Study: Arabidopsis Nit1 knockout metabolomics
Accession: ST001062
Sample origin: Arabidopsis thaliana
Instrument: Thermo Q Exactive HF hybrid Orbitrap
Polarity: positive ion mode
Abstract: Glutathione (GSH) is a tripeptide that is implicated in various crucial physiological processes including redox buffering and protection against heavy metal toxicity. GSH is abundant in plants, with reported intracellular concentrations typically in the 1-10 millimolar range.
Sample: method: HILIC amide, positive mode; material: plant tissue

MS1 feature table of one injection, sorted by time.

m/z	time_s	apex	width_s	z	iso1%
408.3089	57	2.5e6	2	1	26
364.1152	57	2.3e6	2	1	18
191.1432	57	2.2e6	2	1	13
173.1327	57	1.8e6	2	-	-
431.3849	57	1.5e6	2	1	22
163.1482	57	9.6e5	2	-	-
871.5736	57	9.1e5	2	1	59
170.1541	57	8.5e5	2	-	-
181.1225	57	8.3e5	3	-	-
211.1696	57	7.7e5	2	-	-
195.1019	57	7.3e5	2	-	-
318.1098	57	7.1e5	2	-	-
192.1510	57	7.0e5	2	-	-
227.1280	57	6.8e5	2	-	-
181.1588	57	6.3e5	2	-	-
218.1212	57	5.9e5	2	-	-
272.2225	57	5.9e5	3	-	-
123.1170	57	5.5e5	7	-	-
193.1590	57	5.3e5	3	-	-
183.9933	57	5.3e5	2	-	-
158.1541	58	4.6e6	2	1	9
192.1385	58	3.8e6	2	1	12
264.2537	58	3.7e6	2	1	16
118.0653	58	2.0e6	32	1	9
354.3372	58	1.9e6	2	1	20
160.0759	58	1.2e6	9	1	11
291.1021	58	1.2e6	2	-	-
198.1491	58	1.1e6	2	-	-
202.1440	58	1.0e6	2	-	-
95.0857	58	9.6e5	3	-	-
200.1647	58	8.8e5	2	-	-
310.3108	58	6.6e5	2	-	-
185.1175	58	6.1e5	2	-	-
214.1803	58	6.0e5	3	-	-
336.3264	58	5.9e5	3	1	25
107.0857	58	5.8e5	4	-	-
107.0704	58	5.6e5	4	-	-
210.1103	58	5.2e5	8	-	-
308.2799	58	1.5e6	2	1	17
220.0971	58	1.0e6	2	-	-
